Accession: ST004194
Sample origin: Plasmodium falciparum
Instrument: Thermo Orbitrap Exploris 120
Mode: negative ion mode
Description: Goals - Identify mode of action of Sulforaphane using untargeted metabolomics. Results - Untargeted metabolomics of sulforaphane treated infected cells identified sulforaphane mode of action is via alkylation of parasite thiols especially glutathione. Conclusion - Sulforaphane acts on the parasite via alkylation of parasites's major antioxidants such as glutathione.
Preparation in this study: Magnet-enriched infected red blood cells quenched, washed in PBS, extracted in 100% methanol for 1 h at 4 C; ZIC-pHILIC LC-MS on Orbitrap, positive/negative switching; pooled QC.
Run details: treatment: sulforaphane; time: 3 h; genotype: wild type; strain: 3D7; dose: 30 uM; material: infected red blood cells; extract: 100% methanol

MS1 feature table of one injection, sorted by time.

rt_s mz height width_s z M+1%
668 200.056 2.0e5 17 - -
668 93.021 1.1e5 13 - -
668 203.799 9.2e4 13 - -
668 174.839 6.4e4 7 - -
669 401.101 6.3e5 10 1 11
669 130.062 4.7e5 13 - -
669 430.159 2.4e5 14 - -
669 695.244 1.5e5 8 - -
669 622.142 1.4e5 8 - -
669 229.083 8.8e4 12 - -
669 766.228 7.9e4 6 - -
669 534.168 7.7e4 10 - -
669 805.207 7.6e4 5 - -
669 459.060 7.1e4 10 - -
669 588.233 6.5e4 9 - -
670 134.865 5.8e5 37 - -
670 491.309 5.4e5 36 - -
670 487.324 2.7e5 31 - -
670 620.145 1.8e5 6 - -
670 384.104 1.2e5 9 - -
670 715.237 1.1e5 8 - -
670 583.162 6.5e4 9 - -
670 296.013 6.5e4 9 - -
671 110.985 3.7e5 14 - -
671 136.863 3.2e5 12 - -
671 487.329 3.1e5 39 - -
671 398.099 1.0e5 12 - -
671 437.078 9.1e4 6 - -
671 862.290 6.4e4 6 - -
672 731.221 3.5e5 8 1 25
672 382.104 2.2e5 9 - -
672 146.041 1.7e5 10 - -
672 487.336 1.4e5 32 - -
672 911.285 1.0e5 8 - -
672 679.225 7.3e4 8 - -
672 166.833 6.8e4 5 - -
673 321.130 2.5e5 13 1 17
673 257.240 1.4e5 8 - -
673 842.298 1.3e5 6 - -
673 914.287 9.4e4 8 - -
673 202.072 7.2e4 25 - -
673 512.178 6.2e4 11 - -
673 505.122 6.2e4 10 - -
674 548.155 5.5e5 8 1 15
674 171.832 4.2e5 15 - -
674 246.058 4.1e5 25 - -
674 215.026 2.5e5 26 - -
674 225.062 1.7e5 8 - -
674 570.137 1.5e5 8 - -
674 195.045 1.5e5 8 - -
674 688.188 8.6e4 12 - -
674 248.046 7.9e4 10 - -
675 386.238 6.3e5 27 - -
675 146.042 3.7e5 12 - -
675 219.034 1.4e5 25 - -
675 274.141 1.1e5 12 - -
675 319.007 1.1e5 23 - -
675 878.274 9.3e4 7 - -
675 247.082 6.3e4 5 - -
676 146.041 3.4e5 11 - -
676 659.231 3.0e5 8 1 27
676 300.120 2.4e5 11 - -
676 242.151 1.5e5 15 - -
676 327.181 1.0e5 25 - -
676 387.071 1.0e5 12 - -
676 399.095 8.0e4 8 - -
676 154.933 7.2e4 9 - -
676 492.311 7.0e4 16 - -
676 300.049 6.6e4 15 - -
676 197.055 1.9e5 18 - -
676 365.089 1.3e5 8 - -
676 185.046 7.4e4 9 - -
677 203.067 4.7e5 9 - -
677 435.227 4.4e5 24 - -
677 326.109 3.7e5 14 - -
677 824.551 2.0e5 9 1 56
677 272.089 2.0e5 12 - -
677 386.130 1.9e5 12 - -
677 433.132 1.8e5 11 - -
677 417.180 1.8e5 15 - -
677 293.099 1.5e5 8 - -
677 272.054 1.3e5 13 - -
677 476.165 1.2e5 7 - -
677 84.009 1.2e5 57 - -
677 652.136 1.1e5 19 - -
677 487.275 1.1e5 15 - -
677 817.220 1.0e5 6 - -
677 308.099 9.6e4 15 - -
677 315.069 9.3e4 8 - -
677 488.332 9.2e4 15 - -
677 487.342 8.8e4 7 - -
677 503.301 8.6e4 35 - -
677 283.030 8.6e4 16 - -
677 498.135 8.4e4 5 - -
677 299.025 7.4e4 15 - -
677 717.190 7.2e4 5 - -
677 792.154 6.8e4 6 - -
678 315.081 6.1e5 8 1 14
678 185.057 4.2e5 11 - -
678 173.045 3.6e5 32 - -
678 598.381 2.3e5 8 - -
678 147.043 1.8e5 13 - -
678 273.038 1.8e5 11 - -
678 184.061 1.6e5 37 - -
678 616.198 1.4e5 11 - -
678 195.057 1.4e5 10 - -
678 681.213 1.3e5 5 - -
678 498.147 1.2e5 8 - -
678 609.088 1.1e5 7 - -
678 428.026 1.0e5 14 - -
678 235.082 7.0e4 5 - -
678 757.552 6.6e4 10 - -
679 423.208 5.9e5 23 1 23
679 204.004 4.6e5 13 - -
679 417.163 4.0e5 13 1 21
679 193.065 3.1e5 13 - -
679 487.100 2.6e5 15 - -
679 647.379 2.1e5 25 1 37
679 501.126 2.1e5 9 - -
679 330.156 1.9e5 25 - -
679 245.043 1.8e5 14 - -
679 651.142 1.1e5 20 - -
679 684.192 1.0e5 6 - -
679 357.134 9.7e4 10 - -
679 219.051 7.7e4 15 - -
679 226.108 7.4e4 7 - -
679 218.067 6.8e4 7 - -
680 265.083 4.4e5 12 1 19
680 487.287 2.5e5 25 - -
680 221.155 2.0e5 16 - -
680 203.056 1.9e5 15 - -
680 186.041 1.3e5 16 - -
680 139.007 1.2e5 23 - -
680 159.030 1.2e5 26 - -
680 309.171 1.1e5 26 - -
680 215.044 9.8e4 11 - -
680 166.023 9.7e4 25 - -
680 100.040 9.7e4 10 - -
680 305.064 8.8e4 15 - -
680 146.055 8.3e4 12 - -
680 424.237 8.2e4 7 - -
680 517.100 7.2e4 8 - -
680 481.136 6.6e4 7 - -
681 305.216 4.0e5 27 - -
681 174.041 3.8e5 13 - -
681 354.072 3.5e5 11 - -
681 288.084 1.8e5 9 - -
681 264.138 1.6e5 31 - -
681 292.203 1.5e5 28 - -
681 171.001 1.5e5 7 - -
681 206.001 1.4e5 15 - -
681 523.108 1.1e5 9 - -
681 337.063 8.2e4 8 - -
681 419.177 6.3e4 6 - -
682 331.150 3.5e5 25 1 22
682 212.963 3.3e5 10 - -
682 191.056 3.2e5 29 - -
682 340.041 3.1e5 9 - -
682 236.105 2.8e5 22 - -
682 273.073 2.7e5 15 - -
682 650.139 2.3e5 23 - -
682 334.033 2.1e5 13 - -
682 427.026 1.7e5 14 - -
682 939.643 1.5e5 16 - -
682 265.148 1.4e5 21 - -
682 129.039 1.2e5 22 - -
682 367.065 1.2e5 9 - -
682 375.081 1.2e5 6 - -
682 526.087 1.2e5 8 - -
682 659.114 1.1e5 10 - -
682 96.968 1.1e5 5 - -
682 246.978 1.0e5 12 - -
682 634.154 9.2e4 8 - -
682 558.064 9.0e4 13 - -
682 215.056 8.1e4 6 - -
682 201.017 7.6e4 10 - -
682 216.051 7.0e4 12 - -
683 208.935 2.4e5 17 - -
683 478.090 2.4e5 10 - -
683 146.051 2.2e5 14 - -
683 452.135 1.8e5 12 - -
683 222.968 1.6e5 18 - -
683 323.059 1.3e5 23 - -
683 382.094 1.1e5 12 - -
683 365.002 1.1e5 8 - -
683 713.515 1.1e5 21 - -
683 96.973 1.1e5 5 - -
683 307.166 8.6e4 30 - -
684 248.023 6.1e5 17 1 10
684 351.070 3.0e5 13 - -
684 79.387 2.4e5 22 - -
684 290.044 2.4e5 13 - -
684 239.077 1.7e5 22 - -
684 437.224 1.5e5 24 - -
684 543.233 1.3e5 8 - -
684 328.169 1.3e5 17 - -
684 506.047 1.2e5 7 - -
684 370.235 1.2e5 18 - -
684 229.108 1.2e5 23 - -
684 304.061 1.1e5 25 - -
